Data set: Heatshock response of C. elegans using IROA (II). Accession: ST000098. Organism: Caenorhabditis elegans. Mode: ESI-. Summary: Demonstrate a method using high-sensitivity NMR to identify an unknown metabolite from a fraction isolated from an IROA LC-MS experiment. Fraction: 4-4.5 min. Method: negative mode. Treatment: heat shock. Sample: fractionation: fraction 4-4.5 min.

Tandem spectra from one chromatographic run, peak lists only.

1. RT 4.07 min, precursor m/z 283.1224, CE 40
mz,INTENSITY [%]
60.036,5.1
73.020,2.8
74.024,9.5
89.025,2.5
90.028,4.8
91.031,26.1
92.035,100.0
96.970,2.1
102.047,2.2
103.051,3.7
104.054,8.5
116.054,2.0
117.057,3.3
137.986,2.1
148.071,2.7
209.095,2.4
210.098,3.1
240.109,2.0
241.112,3.4
283.123,2.6

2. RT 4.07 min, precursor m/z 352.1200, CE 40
mz,INTENSITY [%]
78.959,68.8
96.943,2.3
96.970,100.0
150.980,2.1
152.102,3.5
352.120,2.4

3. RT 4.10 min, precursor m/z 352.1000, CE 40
mz,INTENSITY [%]
78.959,100.0
96.970,68.3
150.980,2.9
241.011,3.0

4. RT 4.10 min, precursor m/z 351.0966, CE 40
mz,INTENSITY [%]
78.959,100.0
96.970,52.8
150.980,2.1
241.011,4.2

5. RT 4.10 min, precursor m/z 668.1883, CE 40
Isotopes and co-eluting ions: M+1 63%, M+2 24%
mz,INTENSITY [%]
73.029,2.1
78.959,100.0
96.970,46.1
124.015,3.7
167.020,26.8
168.024,7.5
178.025,6.1
179.030,2.2
223.001,3.0
241.011,3.4

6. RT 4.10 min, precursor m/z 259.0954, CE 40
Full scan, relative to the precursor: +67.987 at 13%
mz,INTENSITY [%]
61.020,3.4
74.024,4.5
92.035,5.8
96.039,4.3
112.034,2.1
139.044,20.5
140.048,100.0
141.054,23.0
155.067,4.0
184.065,2.1

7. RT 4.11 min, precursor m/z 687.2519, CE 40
mz,INTENSITY [%]
78.959,100.0
96.970,41.6
128.028,2.8
171.033,5.4
172.037,15.0
185.049,2.7

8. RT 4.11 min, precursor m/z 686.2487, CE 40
mz,INTENSITY [%]
78.959,100.0
96.970,42.6
171.033,5.8
172.037,13.9
184.045,2.1
185.049,2.3

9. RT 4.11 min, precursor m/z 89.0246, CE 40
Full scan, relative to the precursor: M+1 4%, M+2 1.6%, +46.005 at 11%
mz,INTENSITY [%]
60.993,2.0
86.025,1.6
87.009,2.2
89.025,100.0

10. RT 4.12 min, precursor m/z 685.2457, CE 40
mz,INTENSITY [%]
78.959,100.0
96.970,42.9
128.028,2.4
171.034,6.3
172.037,13.4
184.045,2.3

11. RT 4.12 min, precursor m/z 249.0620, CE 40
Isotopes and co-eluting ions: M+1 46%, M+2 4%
mz,INTENSITY [%]
71.014,4.2
79.957,3.9
80.965,8.9
89.025,5.0
92.026,4.7
116.072,4.0
135.031,100.0
136.035,36.0
137.040,3.6
149.046,4.3
180.033,4.5

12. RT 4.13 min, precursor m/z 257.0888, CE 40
mz,INTENSITY [%]
61.020,3.7
73.021,2.0
74.024,3.9
80.965,4.2
81.972,3.1
85.030,2.1
88.041,5.2
91.031,3.0
92.035,5.9
96.039,3.5
96.970,3.3
98.002,2.3
102.949,4.8
109.066,2.5
126.979,2.0
127.076,3.6
138.041,5.3
139.044,40.9
140.048,100.0
141.054,7.3
146.938,3.2
153.056,3.2
154.063,2.3
155.067,4.4
184.064,2.2

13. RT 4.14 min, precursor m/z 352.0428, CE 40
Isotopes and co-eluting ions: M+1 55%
mz,INTENSITY [%]
78.959,100.0
96.970,24.4
241.011,4.1

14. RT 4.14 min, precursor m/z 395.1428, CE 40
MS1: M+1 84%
mz,INTENSITY [%]
73.020,3.6
74.024,10.8
78.959,13.6
80.963,2.1
96.970,2.7
118.014,6.1
119.017,11.6
137.057,2.1
138.060,22.8
139.064,100.0
140.070,13.8
168.098,4.0
169.102,7.8
212.088,2.3
213.091,8.4
214.095,14.5
276.122,4.2

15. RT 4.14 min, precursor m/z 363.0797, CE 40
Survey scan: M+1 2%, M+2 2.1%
mz,INTENSITY [%]
78.959,100.0
96.970,21.6
247.031,3.4

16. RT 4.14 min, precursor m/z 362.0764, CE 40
mz,INTENSITY [%]
78.959,100.0
96.970,21.8
247.031,3.0

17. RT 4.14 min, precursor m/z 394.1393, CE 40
mz,INTENSITY [%]
73.020,2.9
74.024,6.0
78.959,100.0
80.963,4.5
96.970,25.2
118.014,4.7
119.017,7.3
137.057,2.4
138.060,20.9
139.064,70.0
140.070,5.9
168.098,3.7
169.102,4.9
212.088,2.5
213.091,7.3
214.095,9.6
247.031,3.5
276.123,2.6

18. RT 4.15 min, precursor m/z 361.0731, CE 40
mz,INTENSITY [%]
78.959,100.0
96.970,21.8
108.046,3.5
152.035,7.3
153.038,3.3
247.031,2.5

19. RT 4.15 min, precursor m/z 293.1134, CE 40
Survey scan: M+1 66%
mz,INTENSITY [%]
71.025,36.5
72.009,8.4
82.030,7.0
84.046,12.3
90.047,10.1
91.051,29.9
98.025,13.0
102.056,57.8
103.060,10.3
113.072,43.3
114.075,9.6
127.051,6.2
128.035,84.1
129.038,21.5
140.047,8.4
146.046,12.8
146.061,8.6
147.045,30.8
148.048,12.7
150.115,5.6
151.099,5.7
151.118,8.6
152.102,10.8
163.087,7.2
164.071,100.0
164.926,7.7
165.075,41.5
181.098,13.7
182.101,6.1
188.108,14.7
189.112,9.1
231.113,7.1
232.119,6.8
233.123,5.9
249.124,16.6
250.127,13.0

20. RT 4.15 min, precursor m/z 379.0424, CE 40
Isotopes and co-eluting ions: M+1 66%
mz,INTENSITY [%]
78.959,100.0
96.970,27.1
241.011,3.8

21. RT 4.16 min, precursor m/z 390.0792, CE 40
mz,INTENSITY [%]
78.959,100.0
96.970,28.7
247.031,2.0

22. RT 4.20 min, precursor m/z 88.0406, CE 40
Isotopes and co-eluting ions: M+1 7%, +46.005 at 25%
mz,INTENSITY [%]
50.020,2.9
59.014,32.5
60.993,17.9
71.014,24.4
88.041,100.0

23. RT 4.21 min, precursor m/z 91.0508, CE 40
mz,INTENSITY [%]
61.020,10.9
65.998,9.6
67.901,10.3
89.025,100.0
91.051,12.9

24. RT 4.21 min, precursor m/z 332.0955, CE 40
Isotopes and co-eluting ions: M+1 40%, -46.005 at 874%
mz,INTENSITY [%]
68.996,87.0
78.959,4.2
88.041,3.1
112.986,100.0
113.989,2.5

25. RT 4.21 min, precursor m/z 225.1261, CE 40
mz,INTENSITY [%]
73.020,4.1
74.024,13.7
74.060,2.7
75.064,13.6
88.041,4.8
89.044,7.3
90.047,26.8
91.051,100.0
104.062,5.2
121.088,3.8
150.095,4.7
151.099,28.1
152.102,56.3

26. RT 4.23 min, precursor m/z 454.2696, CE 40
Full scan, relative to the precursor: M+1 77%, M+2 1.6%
mz,INTENSITY [%]
73.021,2.3
74.024,10.3
75.064,2.3
88.041,4.0
89.044,4.3
90.047,20.3
91.051,100.0
151.099,13.6
152.102,37.6
225.126,2.8
226.129,10.6
227.133,19.4

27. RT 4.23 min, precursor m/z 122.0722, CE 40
mz,INTENSITY [%]
61.020,8.7
75.036,15.3
76.040,100.0
94.030,3.3
95.014,5.3
122.072,15.6

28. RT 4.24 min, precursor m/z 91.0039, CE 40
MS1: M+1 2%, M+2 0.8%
mz,INTENSITY [%]
50.327,7.2
54.000,6.9
70.853,7.8
83.117,8.2
87.174,9.3
89.025,100.0

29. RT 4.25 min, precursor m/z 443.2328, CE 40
mz,INTENSITY [%]
76.998,8.5
88.041,2.6
90.001,8.2
96.039,4.2
139.044,8.6
140.048,100.0
141.054,17.8
148.071,2.3

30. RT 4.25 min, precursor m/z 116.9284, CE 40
mz,INTENSITY [%]
59.013,100.0
60.017,3.4
73.029,3.4
116.928,11.2

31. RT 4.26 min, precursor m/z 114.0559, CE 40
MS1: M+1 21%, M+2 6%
mz,INTENSITY [%]
68.995,100.0
69.999,2.3
71.050,3.8
84.991,3.3
114.056,17.2

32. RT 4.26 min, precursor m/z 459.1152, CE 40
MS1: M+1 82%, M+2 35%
mz,INTENSITY [%]
78.959,100.0
96.970,12.7
162.029,3.1

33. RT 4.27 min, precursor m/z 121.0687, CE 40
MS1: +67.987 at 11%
mz,INTENSITY [%]
59.014,3.4
60.017,17.8
61.020,100.0
76.039,5.0
121.069,5.2

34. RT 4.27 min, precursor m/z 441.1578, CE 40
mz,INTENSITY [%]
76.998,13.6
90.001,12.4
96.039,6.0
138.041,2.4
139.044,24.3
140.048,100.0
141.054,9.3
148.070,2.1

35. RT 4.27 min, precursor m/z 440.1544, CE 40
mz,INTENSITY [%]
74.024,2.1
75.994,2.0
76.998,12.8
78.959,2.3
88.998,3.1
90.001,12.3
96.039,4.1
114.056,3.4
138.041,4.5
139.044,31.9
140.048,100.0
141.054,5.6

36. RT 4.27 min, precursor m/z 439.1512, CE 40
mz,INTENSITY [%]
75.994,2.8
76.998,12.4
78.959,2.8
88.998,3.1
90.001,9.6
96.039,3.5
114.056,5.2
138.041,6.4
139.044,50.0
140.048,100.0
141.054,5.8

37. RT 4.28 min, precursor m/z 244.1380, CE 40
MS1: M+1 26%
mz,INTENSITY [%]
61.988,2.3
74.024,5.9
75.036,9.1
76.039,100.0
88.041,27.0
89.044,6.4
90.048,3.4
91.051,3.9
101.063,6.8
118.966,4.5
143.051,5.2
146.961,56.6
156.075,2.5
172.007,5.2
172.098,4.1
173.102,4.6
174.956,12.2
175.097,3.1

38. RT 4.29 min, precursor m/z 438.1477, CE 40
mz,INTENSITY [%]
73.029,2.0
74.024,2.4
75.994,3.2
76.998,11.4
78.959,11.9
88.041,3.4
88.998,2.7
90.001,9.3
91.051,2.9
95.036,2.3
96.039,3.0
96.970,4.8
110.025,2.4
114.056,20.2
115.041,2.8
115.060,3.0
119.073,4.2
120.045,3.9
128.035,2.2
138.041,12.4
139.044,57.7
140.048,100.0
141.054,6.5
156.066,4.0

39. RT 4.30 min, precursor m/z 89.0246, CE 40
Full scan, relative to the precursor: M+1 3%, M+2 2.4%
mz,INTENSITY [%]
59.014,1.8
69.836,2.0
73.647,2.0
89.025,100.0

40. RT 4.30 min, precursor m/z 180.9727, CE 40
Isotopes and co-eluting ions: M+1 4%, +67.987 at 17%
mz,INTENSITY [%]
59.014,3.9
79.957,35.0
81.953,3.6
87.926,3.5
92.920,5.2
92.994,66.2
93.035,8.6
103.921,4.8
112.986,14.6
115.076,2.7
122.984,5.4
134.987,3.0
135.032,2.2
136.983,100.0
137.024,6.1
137.987,2.8
150.953,4.6
158.951,4.2
160.946,4.5
178.841,11.6
179.038,18.3
180.973,4.5
